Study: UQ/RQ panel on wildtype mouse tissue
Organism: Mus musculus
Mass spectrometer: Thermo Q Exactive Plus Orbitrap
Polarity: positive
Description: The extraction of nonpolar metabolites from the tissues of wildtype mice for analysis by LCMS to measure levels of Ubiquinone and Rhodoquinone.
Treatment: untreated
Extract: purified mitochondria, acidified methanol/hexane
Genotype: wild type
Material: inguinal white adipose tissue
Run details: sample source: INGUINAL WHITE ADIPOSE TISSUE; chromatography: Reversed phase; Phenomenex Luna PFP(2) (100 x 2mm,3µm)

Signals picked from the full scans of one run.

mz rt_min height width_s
918.821 5.67 2.8e5 10
914.780 5.67 1.8e5 12
913.724 5.67 1.3e5 17
939.739 5.67 8.8e4 14
919.742 5.69 2.1e5 7
889.664 5.69 1.3e5 7
845.732 5.69 6.5e4 14
889.784 5.71 9.0e4 7
916.818 5.72 3.4e5 10
890.790 5.73 5.0e5 10
692.695 5.73 1.0e5 7
864.772 5.74 2.3e5 9
921.763 5.76 7.9e5 14
856.744 5.76 8.1e4 7
882.763 5.76 8.0e4 6
895.747 5.77 8.0e5 17
893.703 5.78 6.8e4 4
915.680 5.79 3.6e5 7
946.787 5.82 5.8e5 6
912.733 5.82 7.5e4 5
937.738 5.82 7.5e4 5
920.769 5.83 7.2e5 13
951.741 5.83 4.8e5 6
967.713 5.83 3.5e5 6
925.726 5.84 6.4e5 9
941.698 5.84 5.0e5 10
944.686 5.85 6.6e4 4
870.755 5.91 1.2e6 10
917.698 5.92 1.6e6 7
896.770 5.92 1.6e6 8
901.725 5.92 1.5e6 8
891.682 5.92 1.2e6 9
844.740 5.92 6.6e5 8
865.667 5.92 6.5e5 3
876.713 5.92 6.3e5 10
849.694 5.92 4.5e5 9
839.651 5.92 2.1e5 4
818.723 5.92 2.1e5 6
920.694 5.92 1.8e5 6
823.678 5.92 1.4e5 6
894.680 5.92 1.4e5 8
921.736 5.92 1.2e5 8
937.719 5.92 6.8e4 13
879.754 5.92 6.2e4 9
959.682 5.93 6.9e4 11
875.710 5.98 1.0e6 10
877.716 5.98 2.2e5 10
758.222 5.99 1.6e6 6
935.686 5.99 6.2e4 14
933.668 6.00 7.9e4 14
925.796 6.07 1.2e5 24
722.505 6.08 6.4e4 252
918.841 6.09 6.5e4 7
922.787 6.10 4.5e5 17
943.714 6.10 3.5e5 15
918.704 6.10 1.4e5 4
892.810 6.11 7.9e4 7
918.685 6.14 1.8e5 9
907.678 6.14 6.3e4 10
884.778 6.15 1.5e5 8
863.713 6.15 1.3e5 7
889.724 6.15 1.2e5 8
879.684 6.15 1.2e5 7
905.699 6.15 1.1e5 7
832.745 6.15 7.3e4 6
858.759 6.16 1.8e5 7
948.804 6.23 2.4e5 7
640.590 6.24 2.1e5 33
969.727 6.24 1.8e5 7
666.607 6.24 6.8e4 20
927.741 6.25 4.6e5 16
953.757 6.25 2.7e5 7
898.786 6.32 1.8e6 8
903.741 6.32 1.2e6 11
601.522 6.33 1.8e5 6
919.714 6.34 1.1e6 9
872.771 6.35 1.7e6 10
874.779 6.35 3.9e5 10
873.775 6.38 1.1e6 10
846.756 6.38 7.3e5 8
877.726 6.39 1.4e6 12
893.700 6.39 1.2e6 12
851.711 6.39 5.1e5 10
867.684 6.39 4.9e5 11
820.739 6.39 2.1e5 8
841.669 6.39 1.4e5 10
897.729 6.39 6.5e4 7
825.697 6.41 1.5e5 8
685.416 6.44 9.3e4 6
935.695 6.46 7.6e4 20
612.611 6.47 7.4e4 45
610.573 6.48 1.2e5 29
668.620 6.49 2.8e5 37
696.651 6.50 1.8e5 38
685.433 6.50 1.0e5 17
639.611 6.50 9.3e4 25
971.742 6.50 6.4e4 18
955.772 6.52 1.0e5 19
950.826 6.53 8.5e4 7
929.758 6.56 2.4e5 12
